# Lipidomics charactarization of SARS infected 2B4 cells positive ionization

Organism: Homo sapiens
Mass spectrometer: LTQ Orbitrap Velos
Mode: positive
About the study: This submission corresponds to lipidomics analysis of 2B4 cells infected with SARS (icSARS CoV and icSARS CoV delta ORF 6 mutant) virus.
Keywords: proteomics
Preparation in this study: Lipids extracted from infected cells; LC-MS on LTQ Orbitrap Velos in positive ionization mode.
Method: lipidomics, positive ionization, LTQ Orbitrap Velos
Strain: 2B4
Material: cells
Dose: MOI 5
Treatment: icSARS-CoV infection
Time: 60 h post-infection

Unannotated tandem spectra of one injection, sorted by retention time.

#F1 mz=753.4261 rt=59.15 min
1) [736.3792,39]
2) [735.5173,14]
3) [612.5895,4]
4) [393.2978,21]
5) [392.2938,21]
6) [379.3529,100]
7) [365.2506,3]
8) [364.3402,3]
9) [362.3305,7]
10) [361.3507,42]
11) [339.9909,18]

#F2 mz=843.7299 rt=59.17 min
1) [825.7594,11]
2) [783.6878,6]
3) [702.6803,10]
4) [184.0138,100]

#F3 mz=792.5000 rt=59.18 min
1) [775.4932,25]
2) [774.6754,6]
3) [733.6260,4]
4) [651.5763,41]
5) [612.6235,6]
6) [607.6736,29]
7) [606.5921,5]
8) [605.6700,4]
9) [436.4386,100]
10) [435.4223,34]
11) [418.4298,50]
12) [417.4067,16]
13) [322.9608,4]
14) [322.0051,17]
15) [184.9915,5]
16) [184.0249,48]

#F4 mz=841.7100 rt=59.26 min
1) [823.7360,6]
2) [783.6299,6]
3) [782.6726,62]
4) [781.6830,100]
5) [780.6837,7]
6) [679.7062,5]
7) [656.6177,8]
8) [184.0263,22]

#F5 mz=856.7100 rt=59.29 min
1) [797.6226,21]
2) [796.6249,24]
3) [715.6688,11]
4) [694.7086,4]
5) [184.9685,13]
6) [183.9873,100]

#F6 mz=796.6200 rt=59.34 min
1) [796.6085,21]
2) [779.5938,7]
3) [778.4991,4]
4) [738.6189,4]
5) [737.5898,61]
6) [736.5967,4]
7) [655.6212,50]
8) [634.7098,42]
9) [633.6952,6]
10) [616.6702,20]
11) [615.6560,17]
12) [614.7085,4]
13) [613.6039,4]
14) [551.5227,6]
15) [549.5497,11]
16) [537.6024,4]
17) [523.4890,12]
18) [459.2939,10]
19) [265.2286,5]
20) [264.2531,8]
21) [185.0069,4]
22) [184.0400,100]

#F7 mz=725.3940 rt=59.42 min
1) [708.3970,41]
2) [707.7662,25]
3) [706.8741,6]
4) [681.5736,4]
5) [669.6652,4]
6) [666.5429,20]
7) [365.2548,36]
8) [364.2589,46]
9) [362.2849,13]
10) [361.2913,11]
11) [351.3426,100]
12) [339.9941,19]
13) [333.3326,26]

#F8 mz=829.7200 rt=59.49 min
1) [811.7287,17]
2) [688.6567,24]
3) [184.9961,5]
4) [184.0188,100]

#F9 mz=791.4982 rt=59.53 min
1) [774.4579,10]
2) [650.5519,7]
3) [606.5754,100]
4) [605.5886,10]
5) [435.4290,58]
6) [417.4240,28]
7) [321.9187,10]
8) [184.9834,6]
9) [184.0044,45]

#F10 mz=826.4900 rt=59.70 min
1) [809.4175,100]
2) [767.6281,5]
3) [766.6275,8]
4) [685.6708,4]
5) [627.5762,25]
6) [452.4684,74]
7) [451.4705,21]
8) [184.0236,8]

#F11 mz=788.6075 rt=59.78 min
1) [770.6627,7]
2) [769.6605,5]
3) [647.6441,62]
4) [603.5538,19]
5) [450.3611,4]
6) [449.3453,8]
7) [448.3578,4]
8) [397.3398,3]
9) [396.3638,6]
10) [395.3486,3]
11) [394.2919,8]
12) [393.2926,17]
13) [392.2815,14]
14) [184.9909,6]
15) [184.0163,100]

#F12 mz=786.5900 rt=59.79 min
1) [768.6653,23]
2) [645.6484,3]
3) [474.3696,8]
4) [448.3386,49]
5) [420.3246,16]
6) [395.3588,37]
7) [392.9382,5]
8) [392.2783,100]
9) [390.2868,4]
10) [367.3169,3]
11) [364.2490,5]
12) [339.2824,9]
13) [184.0553,41]

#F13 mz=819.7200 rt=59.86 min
1) [801.7486,11]
2) [800.7011,4]
3) [695.6846,5]
4) [673.6869,5]
5) [186.0320,7]
6) [185.0314,24]
7) [184.0313,100]

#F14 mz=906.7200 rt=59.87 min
1) [847.5581,7]
2) [824.7494,4]
3) [723.8079,5]
4) [620.5757,6]
5) [592.4226,5]
6) [429.1045,10]
7) [355.1258,7]
8) [184.9629,9]
9) [183.9910,100]

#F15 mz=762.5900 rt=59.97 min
1) [621.5925,3]
2) [577.5437,20]
3) [186.0008,8]
4) [185.0055,22]
5) [184.0134,100]

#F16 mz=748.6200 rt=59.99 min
1) [730.5414,8]
2) [607.6042,19]
3) [390.2752,3]
4) [385.2683,17]
5) [364.2452,43]
6) [184.9614,8]
7) [184.0192,100]

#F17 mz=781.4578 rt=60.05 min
1) [764.4746,23]
2) [763.7726,8]
3) [722.4988,3]
4) [721.5092,5]
5) [657.6711,12]
6) [656.6598,20]
7) [640.6223,5]
8) [421.3222,4]
9) [420.3378,6]
10) [407.4047,100]
11) [393.2892,5]
12) [392.3052,7]
13) [389.4062,42]
14) [339.9748,13]
15) [183.9942,5]

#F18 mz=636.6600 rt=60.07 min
1) [636.6595,6]
2) [618.6600,100]
3) [617.6840,80]
4) [287.2637,6]
5) [286.2735,5]
6) [270.2497,6]
7) [269.2581,26]
8) [268.2581,26]

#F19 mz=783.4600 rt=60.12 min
1) [766.4933,45]
2) [765.7263,11]
3) [739.6143,5]
4) [724.5088,73]
5) [723.5033,88]
6) [658.7565,5]
7) [642.6697,9]
8) [603.6327,6]
9) [602.6650,4]
10) [600.5464,13]
11) [599.4818,15]
12) [409.3837,88]
13) [408.4211,47]
14) [407.3936,100]
15) [391.4433,27]
16) [390.3987,16]
17) [342.0289,13]
18) [341.0486,6]
19) [339.9467,12]
20) [185.0566,5]
21) [183.9984,45]

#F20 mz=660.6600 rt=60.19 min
1) [642.6686,93]
2) [641.6895,100]
3) [630.6994,7]
4) [629.7037,15]
5) [311.2977,4]
6) [310.2951,4]
7) [294.2718,10]
8) [293.2881,50]
9) [292.2932,49]
10) [266.2730,11]
11) [265.2418,5]
12) [264.2635,6]

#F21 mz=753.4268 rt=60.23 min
1) [736.4146,29]
2) [735.6918,21]
3) [734.5901,4]
4) [710.5365,3]
5) [709.5219,5]
6) [612.5532,7]
7) [393.2634,36]
8) [392.2817,46]
9) [390.2715,4]
10) [379.3471,100]
11) [365.3053,5]
12) [364.2784,7]
13) [362.2790,11]
14) [361.3224,41]
15) [339.9921,15]

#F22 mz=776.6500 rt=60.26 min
1) [758.5597,7]
2) [635.5696,6]
3) [591.5707,15]
4) [577.6267,3]
5) [392.2810,30]
6) [390.2417,7]
7) [385.2440,10]
8) [184.9933,5]
9) [184.0219,100]

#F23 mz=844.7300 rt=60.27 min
1) [826.7411,14]
2) [825.7899,4]
3) [785.6699,7]
4) [703.6490,4]
5) [682.6856,100]
6) [665.6703,8]
7) [659.6182,42]
8) [647.7271,4]
9) [506.2839,6]
10) [505.2177,4]
11) [184.9796,9]
12) [184.0154,86]

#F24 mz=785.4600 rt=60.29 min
1) [768.5153,28]
2) [767.7789,14]
3) [766.7182,6]
4) [726.5749,14]
5) [725.5544,34]
6) [601.5857,5]
7) [475.3378,3]
8) [447.3898,4]
9) [446.4240,4]
10) [411.4453,11]
11) [410.4500,12]
12) [409.4319,64]
13) [408.4310,34]
14) [407.4360,14]
15) [393.3633,6]
16) [392.3705,9]
17) [391.4183,25]
18) [390.4048,13]
19) [342.9791,5]
20) [342.0170,9]
21) [184.9692,13]
22) [184.0301,100]

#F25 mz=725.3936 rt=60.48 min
1) [708.3960,34]
2) [707.6740,41]
3) [706.9158,5]
4) [682.4965,10]
5) [669.6099,4]
6) [666.4940,54]
7) [627.6138,10]
8) [601.6102,5]
9) [584.5338,4]
10) [365.2415,85]
11) [364.2303,100]
12) [362.2522,29]
13) [361.2290,25]
14) [351.2917,77]
15) [339.9795,15]
16) [333.2866,22]

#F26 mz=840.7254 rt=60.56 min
1) [781.6248,24]
2) [780.6271,4]
3) [775.5472,4]
4) [660.6539,4]
5) [657.6332,58]
6) [656.6277,18]
7) [655.5628,13]
8) [635.6429,3]
9) [466.0317,3]
10) [294.3057,10]
11) [293.3024,34]
12) [292.2989,39]
13) [282.3021,3]
14) [281.3045,4]
15) [280.3005,4]
16) [264.2689,4]
17) [236.0304,5]
18) [185.0754,4]
19) [184.0728,100]
20) [146.9812,25]
21) [95.0855,3]

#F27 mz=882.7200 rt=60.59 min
1) [864.7343,5]
2) [826.5871,3]
3) [823.7139,10]
4) [741.7699,18]
5) [623.5753,5]
6) [622.6146,9]
7) [282.9721,3]
8) [186.0384,4]
9) [185.0889,13]
10) [183.9932,100]

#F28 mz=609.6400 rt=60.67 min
1) [591.6714,100]
2) [590.7169,10]
3) [341.3546,3]
4) [340.3589,3]
5) [287.2863,4]
6) [286.2990,5]
7) [269.2616,15]
8) [268.2792,21]

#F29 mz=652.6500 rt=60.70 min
1) [635.6113,6]
2) [634.7068,100]
3) [633.7369,11]
4) [385.3948,6]
5) [384.4013,3]
6) [284.2950,3]

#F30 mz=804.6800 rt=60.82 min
1) [745.4919,4]
2) [663.6496,32]
3) [619.6676,6]
4) [605.5657,26]
5) [420.3156,6]
6) [371.0292,7]
7) [184.9932,6]
8) [184.0156,100]
